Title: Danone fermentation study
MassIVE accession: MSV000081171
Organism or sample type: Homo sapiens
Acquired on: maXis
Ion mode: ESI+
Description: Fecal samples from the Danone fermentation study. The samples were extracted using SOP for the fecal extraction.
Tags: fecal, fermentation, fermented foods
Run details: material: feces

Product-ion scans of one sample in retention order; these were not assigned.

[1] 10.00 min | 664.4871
Peak m/z;I(rel)
389.2549;100.0
267.1785;93.3
87.0433;85.9
505.3376;83.0
186.1261;71.1
563.3781;68.6
447.2914;65.4
81.0295;58.0
273.1920;57.7
247.8288;56.4
117.0905;55.8
99.0794;53.5
438.2844;53.5
215.1483;51.9
409.2734;51.9
621.4173;51.9
157.1224;45.8
175.1331;45.2
313.1937;43.6
467.8082;42.9
448.2936;42.0
525.8500;41.7
115.0740;41.4
380.2471;40.4
286.8614;40.1
371.2404;40.1
438.7893;39.4
564.3766;38.1

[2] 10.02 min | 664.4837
Peak m/z;I(rel)
117.0913;100.0
389.2508;95.2
447.2919;86.1
325.2197;78.6
438.7902;66.6
233.1740;65.9
99.0795;64.1
215.1460;60.0
87.0443;57.7
621.4177;57.5
247.8329;57.3
563.3815;53.9
305.8728;53.2
273.1830;48.9
267.1773;46.6
186.1260;45.2
496.3303;44.3
175.1356;44.1
409.2682;42.7
331.2143;38.4
505.3308;38.2
157.1234;37.0
81.0300;35.4
409.7704;34.3
286.8616;31.8
438.2937;31.8
622.4239;31.1

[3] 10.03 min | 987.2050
Peak m/z;I(rel)
987.2048;100.0
795.5425;18.9
87.0428;18.9
966.1610;17.9
965.6586;15.5
679.4639;14.6
737.4974;13.5
621.4213;13.3
984.7247;13.0
505.3380;11.8
985.2388;10.7
911.6213;10.4
99.0795;10.1
853.5740;10.1
563.3711;9.9
984.2199;9.4
966.6665;9.1
81.0333;8.8
983.7154;8.6
738.5036;8.0
969.6719;7.7
101.0969;7.1
796.5515;6.7
983.6735;6.7
417.2467;6.6
115.0761;6.5
255.1557;6.5
447.2967;6.5

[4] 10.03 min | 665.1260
Peak m/z;I(rel)
563.3762;100.0
447.2899;97.3
621.4207;97.3
505.3354;86.9
267.1776;80.9
175.1326;80.3
438.2902;79.6
186.1235;71.4
99.0805;68.7
215.1455;68.4
409.2657;66.0
117.0905;63.2
325.2215;60.8
389.2569;60.5
496.3339;59.9
81.0313;59.6
286.8617;58.7
467.3089;58.1
87.0439;54.4
247.8300;54.1
380.2550;53.5
248.1654;49.2
244.1658;48.9
305.8723;47.1
306.2065;45.0
331.2095;43.2
583.3933;42.9
496.8374;42.6

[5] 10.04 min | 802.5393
Peak m/z;I(rel)
802.5450;100.0
800.8888;40.9
799.6115;31.9
800.5979;31.4
87.0449;26.9
800.5516;26.2
799.5550;14.0
798.6273;13.0
200.1192;11.0
759.5237;10.5
787.2035;9.0
798.9072;9.0
475.2924;8.8
373.2511;8.0
777.5391;7.4
783.8528;7.4
175.1361;7.2
797.8981;7.2
800.0295;7.2
738.5043;7.1
404.9511;6.9
467.2985;6.8
799.8998;6.8
203.1246;6.6
799.1637;6.3
800.7155;6.3
416.9694;6.1
783.5316;6.1

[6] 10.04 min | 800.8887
Peak m/z;I(rel)
800.8835;100.0
799.2314;66.9
797.5994;58.7
798.6161;56.7
798.9053;55.4
797.5385;54.7
175.1364;45.9
798.8154;37.8
101.0709;33.8
87.0451;33.1
371.2572;31.1
117.0953;30.4
795.5363;30.4
325.2198;29.7
533.3378;29.0
798.5441;29.0
705.7347;28.4
488.2448;27.7
645.4095;27.7
296.1874;27.0
473.3003;27.0
233.1576;26.3
283.0279;26.3
480.0638;25.7

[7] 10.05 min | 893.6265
Peak m/z;I(rel)
893.6210;100.0
891.6542;36.1
891.7340;16.9
891.1510;16.0
890.6843;15.5
891.5459;12.3
123.1192;8.7
117.0892;8.3
157.1197;8.2
841.9752;8.0
447.3178;7.8
890.4559;7.8
724.5457;7.7
889.2797;7.7
295.2030;7.3
891.2883;7.2
475.3114;7.0
737.5043;6.5
890.0988;5.8
165.1349;5.6
188.9199;5.6
525.2149;5.6
613.3993;5.6
890.5750;5.6
261.2207;5.5
633.4706;5.5
802.5323;5.5
815.0743;5.5

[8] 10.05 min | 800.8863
Peak m/z;I(rel)
800.8859;100.0
797.6023;66.3
87.0430;61.5
798.6273;56.0
797.5693;54.2
798.5956;51.2
99.0808;50.6
175.1325;43.4
117.0902;35.0
783.5487;34.3
797.9116;33.1
547.4119;31.3
447.3048;30.7
798.9016;30.1
145.1004;28.9
203.1344;28.3
533.3201;27.7
603.4091;27.1
667.4689;26.5
756.5005;26.5
485.3426;25.9
738.5427;25.9
795.5803;25.9

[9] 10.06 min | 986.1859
Peak m/z;I(rel)
986.1915;100.0
87.0441;30.4
966.1559;25.8
853.5886;24.6
795.5449;23.6
621.4203;22.2
389.2510;17.7
737.5005;17.3
965.6664;15.9
563.3751;15.2
447.2930;14.8
983.7050;14.5
984.2199;14.0
969.6732;12.9
679.4532;12.7
796.5375;12.7
117.0926;12.5
505.3358;12.1
979.2028;10.8
966.6569;9.8
912.6386;8.8
911.6343;8.1
981.7349;8.0
81.0308;7.8
417.2552;7.6
99.0829;7.5
203.1370;7.3
244.1629;7.0

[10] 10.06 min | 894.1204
Peak m/z;I(rel)
894.1238;100.0
891.6589;20.3
892.1376;17.9
157.1244;16.8
891.1483;13.4
723.5280;7.4
615.4238;7.0
891.5794;7.0
287.1818;6.9
581.4238;6.8
613.4168;6.5
582.4155;6.1
891.9431;6.0
765.4985;5.8
844.8134;5.8
890.7776;5.8
890.6657;5.5
215.1712;5.3
612.3832;5.3
891.0198;5.3
596.4013;5.1
697.5963;5.1
499.3718;5.0
447.2339;4.9
879.2784;4.9
435.8123;4.7
205.0383;4.3
890.6062;4.3

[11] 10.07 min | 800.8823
Peak m/z;I(rel)
800.8893;100.0
87.0429;34.5
799.2286;23.3
798.9069;22.7
438.7917;21.8
798.5878;21.5
783.5486;20.3
797.5115;19.8
797.6380;19.2
647.3935;18.6
649.4180;18.3
787.1870;17.1
799.2712;15.3
679.4552;13.6
654.4977;12.7
797.9296;12.7
157.1269;12.4
554.7687;12.4
784.2094;12.4
798.6448;12.4
188.1193;12.1
264.8967;11.8
294.2019;11.8
417.2627;11.8
778.2900;11.8

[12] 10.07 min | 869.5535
Peak m/z;I(rel)
869.5660;100.0
593.2752;48.5
865.6938;44.6
866.6974;43.9
594.2851;37.0
534.2552;30.7
865.5987;24.9
867.5649;23.6
581.4166;22.4
533.2197;22.2
592.2784;17.6
866.5997;16.9
867.7280;16.4
460.2174;14.3
867.6270;13.9
533.2534;13.6
701.3979;12.5
735.4819;12.2
363.2688;12.0
867.2628;12.0
867.6805;11.3
157.1197;11.1
191.1050;10.6
482.3316;10.6
492.2671;10.4
866.5130;10.4
593.1758;9.7
865.3199;9.7

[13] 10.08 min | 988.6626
Peak m/z;I(rel)
988.6646;100.0
986.1798;32.0
986.6924;22.8
984.7359;7.9
966.1616;7.1
965.6523;7.1
966.6570;6.7
795.5404;6.1
87.0444;6.0
853.5897;5.9
679.4597;5.8
737.5048;5.5
331.2272;4.9
911.6253;4.8
621.4105;4.7
175.1349;4.3
99.0802;4.0
985.7197;3.9
796.5422;3.8
447.2936;3.7
564.3798;3.6
969.6711;3.2
563.3779;3.2
115.0773;3.1
985.2299;3.1
157.1177;2.8
912.6407;2.7
505.3326;2.5

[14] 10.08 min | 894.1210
Peak m/z;I(rel)
894.1194;100.0
892.1437;13.3
613.4081;12.6
891.1364;11.9
891.6393;11.4
724.5284;10.7
582.4280;9.6
723.5576;8.7
157.1191;8.4
87.0421;7.9
872.5876;7.6
381.2745;6.5
667.4525;6.5
469.3188;6.2
841.5620;6.1
176.1319;6.0
487.3189;5.7
609.3773;5.5
873.5814;5.5
177.1192;5.3
351.2593;5.1
842.2386;5.1
883.5886;5.1
579.3967;5.0
345.2173;4.8
555.3505;4.7
892.2794;4.7
99.0796;4.6

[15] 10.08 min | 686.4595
Peak m/z;I(rel)
686.4616;100.0
667.4579;34.1
668.1221;20.7
175.1317;19.9
471.3755;12.9
401.2261;11.9
643.4623;11.7
403.2485;11.4
684.4957;11.4
325.2213;11.2
333.2048;10.7
157.1204;10.2
247.7976;10.2
90.9741;10.0
667.6478;9.7
223.1657;9.5
678.8145;9.2
305.8682;9.0
331.2267;9.0
466.8023;9.0
186.1225;8.8
683.4730;8.5
117.0899;8.3
683.4108;8.3
683.9359;8.3

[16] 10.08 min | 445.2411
Peak m/z;I(rel)
445.2368;100.0
443.3337;36.7
443.2977;12.8
389.1708;8.7
399.2336;7.6
177.0289;7.0
141.0477;4.9
204.0767;4.4
107.9678;4.1
400.2538;4.1
443.0634;4.0
390.1502;3.6
120.9408;3.4
164.9245;3.4
194.8244;3.4
343.1592;3.4
343.1289;3.3
277.0420;3.0
289.1205;3.0
342.2019;3.0
442.3009;2.9
443.2179;2.9
327.0931;2.7
201.0376;2.5
418.9928;2.5
239.1414;2.3
299.1443;2.3
316.8915;2.3

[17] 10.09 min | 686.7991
Peak m/z;I(rel)
686.8034;100.0
684.8098;12.6
186.1265;12.1
685.1447;12.1
99.0800;11.5
684.5496;11.4
683.4652;11.0
403.2482;10.1
667.4685;10.0
115.0740;9.0
496.3454;8.9
233.1777;8.6
190.8933;8.4
215.1465;7.8
621.4234;7.6
589.6039;7.2
371.2499;6.8
210.0789;6.7
401.2351;6.7
247.8318;6.5
267.1796;6.2
538.8839;6.2
417.2497;6.1
619.4081;6.1
684.9673;5.8
249.1957;5.6
263.0962;5.4
536.8840;5.4

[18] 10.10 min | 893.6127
Peak m/z;I(rel)
893.6160;100.0
891.6739;22.2
157.1229;15.3
891.1226;12.5
891.6169;11.0
539.2403;8.7
890.6783;6.8
890.5909;6.4
723.5317;5.9
215.1574;5.5
581.4142;5.5
892.1078;5.5
723.5840;5.2
879.1993;5.2
413.2590;5.0
815.5477;5.0
267.1550;4.9
408.2907;4.9
747.4749;4.7
753.5576;4.7
206.1453;4.6
233.0795;4.5
883.9375;4.5
203.1178;4.3
257.1626;4.3
727.4869;4.3
808.6762;4.2
325.2182;4.1

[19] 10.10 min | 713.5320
Peak m/z;I(rel)
713.5236;100.0
401.2262;98.3
709.6047;42.0
710.6019;41.1
711.5936;38.4
711.5233;29.2
711.1467;25.5
711.7963;22.5
402.2705;21.5
669.4389;19.9
709.4628;15.2
389.2469;14.9
712.0016;14.6
710.7853;14.2
711.2368;14.2
687.1350;13.2
279.1692;12.2
574.4832;12.2
709.5388;11.6
337.1176;11.3
710.8494;11.3
258.1695;10.9
402.2297;10.9
430.2695;10.6
565.3605;9.9
413.0119;9.6
643.5718;9.6
710.9710;9.3

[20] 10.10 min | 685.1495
Peak m/z;I(rel)
681.5578;100.0
683.5025;69.9
681.4563;52.4
333.1981;51.5
409.2704;49.5
668.1215;49.5
305.8842;47.6
683.5732;47.6
682.5250;44.7
301.2178;43.7
683.4573;43.7
244.1644;42.7
403.2403;41.7
513.3870;41.7
302.2229;39.8
325.8897;38.8
515.5906;38.8
247.8297;37.9
267.1878;37.9
304.9655;36.9
316.0487;36.9
602.0523;36.9
621.4164;36.9
367.1557;35.9
376.2712;35.9
667.4529;35.9
678.4592;35.0
320.2086;34.0

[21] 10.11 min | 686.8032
Peak m/z;I(rel)
686.7996;100.0
684.4644;15.3
175.1357;13.2
683.5435;13.0
685.1499;10.5
683.5809;9.7
186.1232;8.9
667.7913;7.8
215.1475;7.1
305.2059;7.0
363.9075;6.8
273.1961;6.7
679.4879;6.3
683.6417;6.3
302.2099;5.9
684.8066;5.8
87.0441;5.7
248.8123;5.2
503.3205;5.1
506.3300;4.9
291.2179;4.7
668.4509;4.5
81.0310;4.4
629.1146;4.4
337.1065;4.3
345.1868;4.3
495.8178;4.3
267.7091;4.2

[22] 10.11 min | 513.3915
Peak m/z;I(rel)
513.3929;100.0
147.0411;65.1
510.4020;20.3
365.1354;16.4
215.1727;13.9
142.9171;11.0
511.4058;11.0
142.9369;10.3
510.3186;9.6
344.0850;9.3
87.0452;7.8
395.1384;7.5
415.2612;7.5
444.9390;7.5
473.2785;7.5
177.1029;7.1
401.1839;7.1
449.4286;7.1
493.8701;7.1
223.8702;6.8
337.1040;6.8
361.1813;6.8
201.0724;6.4
147.0783;6.0
325.2494;6.0
469.3053;6.0
379.3404;5.7
469.3491;5.7

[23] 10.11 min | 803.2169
Peak m/z;I(rel)
803.2245;100.0
801.2275;43.2
799.6292;41.1
801.5579;28.8
800.8912;27.2
800.6241;24.9
117.0944;16.6
787.5314;14.8
800.5681;14.4
87.0433;14.2
800.8276;12.8
799.5685;11.7
783.5417;10.6
786.8840;10.5
466.3006;10.3
81.0278;9.2
641.4538;9.2
175.1291;8.8
800.4088;8.5
315.8722;8.1
538.8397;8.1
557.8217;8.1
800.6735;8.1
547.3900;7.9
796.5439;7.7
799.4795;7.7
737.5113;7.6
784.2350;7.6

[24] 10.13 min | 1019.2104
Peak m/z;I(rel)
1019.2069;100.0
1017.6898;54.2
1015.7065;28.4
1016.2436;21.2
1016.7260;17.6
1017.2087;7.1
87.0424;5.5
1017.4694;5.4
737.5001;5.3
1015.1752;5.0
1015.2365;5.0
995.6917;4.8
994.6526;4.4
957.2914;4.3
989.6322;4.1
117.0907;4.0
853.5886;4.0
989.6908;4.0
295.2161;3.9
780.6074;3.9
705.2144;3.8
1016.3763;3.7
381.3493;3.5
802.8931;3.5
849.2593;3.4
563.3766;3.3
731.4734;3.3
828.0066;3.3

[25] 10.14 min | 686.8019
Peak m/z;I(rel)
686.8014;100.0
117.0937;7.9
186.1243;7.5
684.4794;6.7
684.8040;5.7
325.2197;5.6
667.4419;5.5
685.1592;5.3
305.8709;5.2
344.8977;5.0
667.7868;4.5
679.4762;4.2
563.3785;4.1
380.2434;4.0
302.2032;3.8
409.2722;3.6
286.8594;3.5
233.1495;3.2
371.2458;3.1

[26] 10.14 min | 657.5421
Peak m/z;I(rel)
317.2075;100.0
657.5374;95.7
655.5334;35.1
389.2488;20.8
654.5154;19.3
496.3378;16.5
447.2911;11.9
654.9471;11.7
654.4060;11.3
286.8757;11.1
655.4344;11.1
380.2426;10.0
311.3004;9.8
409.2555;9.8
632.9391;9.8
273.1940;9.5
319.2265;9.3
311.2120;9.1
526.3551;8.9
601.5043;8.7
175.1253;8.2
653.5400;8.2
88.0480;8.0
430.2615;8.0
264.1824;7.8
305.8710;7.8
87.0425;7.6
229.1591;7.6

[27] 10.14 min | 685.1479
Peak m/z;I(rel)
683.5592;100.0
685.1555;74.8
505.3362;68.9
117.0890;66.4
87.0425;65.6
267.1747;62.2
389.2516;61.4
679.8178;57.2
563.3678;56.3
683.4529;52.1
186.1251;49.6
438.7939;47.1
682.4293;46.2
115.0761;45.4
285.8513;45.4
429.2776;45.4
582.8987;45.4
389.2220;44.5
175.1311;43.7
325.2212;43.7
333.2115;42.9
679.4548;42.9

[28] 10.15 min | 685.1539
Peak m/z;I(rel)
117.0915;100.0
87.0441;54.2
101.0940;48.0
685.1580;45.9
679.4631;38.4
681.5616;38.4
273.1861;37.6
371.2419;36.8
679.8117;36.4
99.0792;36.0
81.0321;35.6
525.3561;35.6
215.1462;33.9
175.1351;32.7
157.1208;31.4
233.1740;31.0
505.3382;31.0
244.1648;29.8
641.4385;29.8
683.5643;28.1
302.2054;26.0
563.3755;25.2

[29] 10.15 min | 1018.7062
Peak m/z;I(rel)
1018.7068;100.0
1016.2253;20.1
1015.7136;17.2
1016.7188;13.2
1015.2022;12.2
995.1816;5.2
87.0453;4.0
995.6735;3.4
117.0940;3.2
1014.7375;3.2
989.6925;3.1
853.5991;3.0
619.4032;2.8
796.5596;2.7
839.6426;2.7
1015.9357;2.6
399.2419;2.5
646.4170;2.4
739.8739;2.4
979.6247;2.3
389.2616;2.3
504.3415;2.3
621.4076;2.3
928.7215;2.3
1014.3815;2.3
273.1651;2.2
946.8571;2.2
994.6874;2.2

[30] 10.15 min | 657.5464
Peak m/z;I(rel)
657.5410;100.0
317.2064;66.5
654.5333;39.8
654.9225;27.1
655.5236;21.6
318.2133;21.3
317.1664;16.0
338.1029;13.5
337.1040;12.7
380.7522;10.7
654.4213;10.4
655.4276;10.4
323.1542;9.6
655.4675;9.3
291.2211;8.4
313.3344;8.2
640.4354;8.2
654.1029;8.2
655.7034;8.2
305.8526;8.0
305.8765;7.6
352.0233;7.6
447.3051;7.3
619.5272;7.3
654.1588;7.3
331.2125;7.1
371.2417;7.1
381.2596;7.1

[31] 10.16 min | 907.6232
Peak m/z;I(rel)
907.6188;100.0
905.1439;39.4
905.6392;26.7
903.6591;18.4
903.1144;17.7
904.6287;11.8
157.1264;10.6
101.0741;10.5
886.1180;9.8
87.0430;8.4
863.5747;8.4
904.7102;8.1
447.2776;7.9
904.1198;7.9
885.1119;7.4
779.5817;7.3
359.1958;6.9
366.2429;6.8
597.4119;6.6
293.2167;6.4
337.1110;6.4
720.6202;6.4
117.0869;6.2
649.4849;6.2
864.6141;6.2
206.1360;6.1
599.4279;6.1
803.2084;6.1

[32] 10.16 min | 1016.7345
Peak m/z;I(rel)
1016.7357;100.0
1015.2086;58.1
1013.7065;47.2
87.0438;46.6
563.3737;26.9
1013.7592;21.3
930.6420;18.1
331.2083;17.2
853.5659;17.2
853.6029;16.2
341.1938;15.9
1012.1924;15.3
99.0796;15.0
506.3479;14.7
931.6294;14.7
1014.2850;14.7
505.3316;14.1
851.5272;14.1
1014.7062;14.1
994.6684;13.4
677.4551;13.1
795.5630;13.1
995.6771;12.5
101.0957;11.9
233.1714;11.9
1014.7714;11.9
856.9313;11.6
1012.7447;11.6

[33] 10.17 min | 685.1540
Peak m/z;I(rel)
117.0913;100.0
175.1339;64.4
267.1740;53.6
87.0431;52.0
685.1515;49.2
99.0806;46.0
233.1782;42.8
681.5583;42.0
679.4716;37.2
215.1505;30.0
363.9195;26.4
682.6217;26.4
286.8667;26.0
325.2288;25.2
683.3932;24.8
554.3787;24.4
331.2144;24.0

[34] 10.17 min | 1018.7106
Peak m/z;I(rel)
1018.7072;100.0
1016.2291;16.4
1016.7418;16.3
1015.7091;11.6
1015.2128;8.2
87.0433;6.5
81.0302;3.8
621.4155;3.3
387.2449;3.0
1014.7125;2.9
994.6878;2.7
990.1785;2.5
995.1941;2.5
233.1747;2.4
969.6564;2.4
737.5159;2.2
175.1344;2.1
1016.0572;2.1
911.6242;2.0
795.5594;2.0
824.5546;1.9
995.7247;1.9
447.2928;1.9
99.0807;1.8
203.1246;1.8
1017.0942;1.8
1015.4683;1.8
620.4123;1.7

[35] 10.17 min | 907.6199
Peak m/z;I(rel)
907.6168;100.0
905.1470;38.4
905.6365;23.4
905.7072;20.4
599.4235;18.6
884.6106;16.7
904.1351;14.6
885.1144;14.4
855.6052;13.6
453.3033;13.4
903.1220;12.5
905.5719;12.3
99.0802;11.3
597.4117;9.8
903.7100;9.8
903.6409;9.4
714.0426;8.8
904.8851;8.1
905.3005;8.1
885.6321;7.9
904.6309;7.7
569.3498;7.5
759.5212;7.5
264.1965;7.1
352.2687;7.1
887.9431;7.1
157.1219;6.9
556.3655;6.7

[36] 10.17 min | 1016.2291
Peak m/z;I(rel)
1016.2272;100.0
87.0440;46.0
117.0924;39.9
1012.7141;26.6
1013.2327;18.3
995.1829;16.1
505.3395;15.8
679.4620;15.8
1013.7444;15.6
806.5281;14.1
994.6825;13.8
1014.2817;13.8
1013.7148;13.6
351.2645;12.3
995.6688;11.8
175.1353;11.6
429.2839;10.8
621.4011;10.8
371.2390;10.6
418.2678;10.6
939.6282;10.3
972.1832;10.1
853.6000;9.8
795.5347;9.5
910.2554;9.5
701.5035;9.3
743.9376;9.3
847.6504;9.3

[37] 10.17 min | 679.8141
Peak m/z;I(rel)
365.1369;100.0
337.1029;58.0
677.4099;57.9
366.1392;30.1
338.1081;13.2
676.7967;10.8
677.1224;10.2
367.1418;9.5
676.4269;9.5
447.2937;8.9
513.3956;8.6
389.2517;7.9
302.2082;6.6
117.0911;6.5
87.0418;6.0
260.2441;5.9
439.2136;5.2
408.2628;4.9
525.3605;4.8
663.4416;4.5
371.2477;4.4
235.0689;4.3
677.5532;4.3
244.1663;4.1
379.2376;4.1
429.2818;4.1
437.2993;4.0
563.3761;4.0

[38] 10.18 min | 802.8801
Peak m/z;I(rel)
802.8828;100.0
801.2304;39.9
799.6190;18.4
800.6152;14.4
800.8931;13.8
800.5625;13.3
87.0420;7.8
737.5123;7.6
175.1362;7.2
229.1498;6.4
203.1265;6.3
554.8732;6.3
383.2595;6.0
533.3366;5.7
799.9202;5.6
381.2488;5.4
186.1259;5.0
447.2991;4.7
438.2847;4.4
115.0757;4.2
81.0299;4.1
299.7126;4.1
582.4075;4.1
421.9817;4.0
787.2270;4.0
467.3115;4.0
545.6426;3.9
262.2521;3.8

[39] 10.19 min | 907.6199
Peak m/z;I(rel)
907.6217;100.0
905.6362;31.7
905.1542;14.7
884.6105;13.3
903.6855;9.5
337.1044;9.0
904.6263;8.3
903.1515;7.3
905.1113;6.9
903.6455;6.5
885.0957;6.0
595.3945;5.3
595.3447;5.2
649.4767;5.1
885.5936;5.1
319.7466;4.7
615.4337;4.6
903.7670;4.6
904.1580;4.4
371.2381;4.3
472.3713;4.3
597.4384;4.3
88.0491;4.2
101.0590;4.2
612.3059;4.2
739.5853;4.2
208.1039;4.0
228.1351;4.0

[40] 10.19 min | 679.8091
Peak m/z;I(rel)
365.1354;100.0
337.1026;36.6
677.4095;34.2
366.1375;28.5
175.1366;11.7
677.1232;11.6
81.0309;10.9
87.0439;9.0
117.0887;7.8
676.7921;6.7
338.1044;6.6
447.3012;6.2
409.7756;5.7
157.1236;5.5
467.3246;5.3
563.3756;5.1
438.2877;4.7
99.0804;4.4
258.1677;4.3
496.3274;4.3
524.3492;4.2
584.4024;4.1

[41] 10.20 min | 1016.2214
Peak m/z;I(rel)
1016.2211;100.0
87.0448;27.0
1013.7316;15.7
994.6707;12.0
995.1797;11.4
1012.7267;9.6
995.6755;8.6
175.1323;8.3
233.1767;8.1
1013.2117;8.0
737.4962;7.8
1014.2471;7.0
545.3738;6.9
203.1252;6.7
847.7167;6.7
117.0902;5.3
418.8234;5.3
679.4957;5.3
99.0793;5.2
313.1990;5.2
387.2375;5.2
969.6454;5.2
505.8495;5.1
931.1336;5.0
621.4149;4.9
707.4540;4.8

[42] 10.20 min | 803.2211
Peak m/z;I(rel)
803.2158;100.0
800.8864;24.9
801.5646;21.2
799.6277;18.7
800.5511;18.0
801.2359;15.7
800.6363;13.9
87.0438;13.2
799.5673;8.4
583.3917;7.4
787.2013;5.6
273.1858;5.5
496.3347;5.2
733.5925;5.2
331.2078;5.2
371.7455;5.0
313.1948;4.8
799.2211;4.8
795.5506;4.7
796.5350;4.7
801.1570;4.5
800.7822;4.4
81.0329;4.2
177.1166;4.1
583.8857;4.0
679.4783;3.9
783.5402;3.9
668.2198;3.8

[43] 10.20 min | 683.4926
Peak m/z;I(rel)
117.0915;100.0
87.0432;92.1
447.2898;78.9
679.4656;77.8
389.2559;67.9
365.1333;59.7
215.1503;54.2
366.1397;51.9
563.3923;48.1
380.2504;47.4
244.1689;46.1
267.1757;46.1
363.9127;44.4
505.3364;43.3
247.8306;41.0
621.4257;41.0
99.0810;40.3
367.1391;39.9
467.3094;39.6
157.1253;38.6
157.1011;36.2
248.1656;36.2
159.1387;33.8
175.1335;33.8
337.1084;33.8
338.1075;32.4
186.1240;31.4
680.4631;31.4

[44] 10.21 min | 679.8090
Peak m/z;I(rel)
365.1356;100.0
337.1055;51.7
677.4083;38.8
366.1390;27.1
81.0315;19.1
87.0446;19.0
117.0896;15.4
175.1322;14.2
215.1450;9.8
505.3363;9.0
467.3050;7.9
267.1761;7.8
99.0795;7.6
331.2188;7.5
496.3352;7.4
200.1220;7.0
233.1729;6.7
108.0876;6.4
621.4153;6.3
115.0744;6.1
186.1250;6.1
247.8303;6.1
338.1049;6.1
467.8054;6.1
677.4985;6.1
302.2083;6.0
248.1613;5.9
371.2372;5.5

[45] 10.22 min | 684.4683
Peak m/z;I(rel)
186.1243;100.0
684.4761;93.3
87.0442;81.7
409.2686;71.6
117.0902;70.2
267.1761;67.5
621.4082;67.2
389.2508;58.6
248.1653;57.8
302.2107;56.3
679.4602;56.3
325.2225;54.1
101.0967;53.7
306.2066;51.1
233.1762;50.7
447.2973;50.4
175.1289;50.0
215.1474;49.2
681.5518;49.2
81.0306;47.4
680.4681;47.4
273.1840;44.0
99.0805;43.3
496.3287;41.8
505.3336;38.1
506.3376;36.2
563.3729;35.8

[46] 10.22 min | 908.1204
Peak m/z;I(rel)
908.1151;100.0
905.6442;31.5
905.1395;26.4
906.1401;18.1
904.5969;8.9
904.6403;8.7
885.1120;8.3
884.5960;8.1
264.1712;7.7
903.6248;7.7
863.5953;6.8
885.6247;6.0
327.2151;5.7
803.2116;5.4
469.3562;5.2
872.7953;5.2
81.0310;4.9
397.2603;4.9
874.4623;4.8
87.0450;4.7
852.5831;4.7
885.0580;4.7
581.4396;4.5
745.4954;4.5
864.4784;4.5
309.2447;4.4
337.0957;4.4
869.8034;4.4

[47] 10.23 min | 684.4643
Peak m/z;I(rel)
684.4562;100.0
87.0432;97.9
117.0905;96.3
679.4632;72.9
325.2211;66.7
186.1221;59.5
447.2937;54.0
505.3341;50.6
267.1774;45.4
438.7853;43.9
247.8342;38.7
380.2451;38.7
273.1840;38.4
389.2475;38.4
99.0794;37.5
305.8613;36.3
81.0299;35.4
233.1752;33.2
438.2864;32.9
680.4578;32.9
175.1288;31.4
445.2734;30.8
621.4181;30.8
467.3124;30.5
409.7657;29.9
306.2031;29.6

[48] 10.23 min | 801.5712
Peak m/z;I(rel)
801.5663;100.0
799.6304;78.4
117.0922;63.2
87.0431;43.9
799.5468;40.2
525.3450;36.1
797.5958;33.8
229.1377;33.5
798.6051;30.9
81.0290;29.8
799.2298;29.0
563.3787;28.6
258.1539;28.3
800.0328;27.9
186.1287;25.3
438.2771;24.9
687.1359;22.7
797.5369;22.7
496.3262;21.9
671.9696;21.9
680.4592;21.9
487.3084;21.6
612.4107;21.6
99.0808;21.2
159.1393;19.7
622.4340;19.7
795.8985;19.7
537.3360;19.0

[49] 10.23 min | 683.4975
Peak m/z;I(rel)
87.0436;100.0
81.0308;88.4
467.3116;81.6
663.4509;80.7
447.2895;76.1
679.4575;71.9
495.2601;65.8
233.1741;64.2
365.1348;63.2
680.4576;62.3
244.1680;57.8
389.2475;57.8
371.2408;55.2
664.4556;52.9
438.2874;51.6
305.8709;51.0
273.1876;49.7
505.3347;47.8
409.2686;47.4
117.0890;47.1
621.4158;45.5
366.1399;44.8
247.8340;40.3
175.1328;40.0
525.3488;38.1
215.1440;36.8
229.1382;36.1
563.3711;36.1

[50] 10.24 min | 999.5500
Peak m/z;I(rel)
337.1057;100.0
685.4352;18.0
338.1084;15.9
686.4374;9.1

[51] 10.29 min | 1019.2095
Peak m/z;I(rel)
1019.2104;100.0
1017.6806;28.3
1016.2239;13.4
1016.7310;13.1
1017.2350;8.7
1015.7112;5.1
1015.2069;4.1
87.0446;3.2
853.5829;2.8
737.5068;2.5
995.1960;1.8
995.6882;1.7
854.5903;1.6
621.4127;1.6
969.6778;1.6
679.4644;1.6
911.6274;1.6
447.2910;1.4
738.5108;1.4
233.1731;1.3
994.6826;1.2
99.0802;1.2
157.1251;1.2
389.2520;1.2
505.3333;1.1
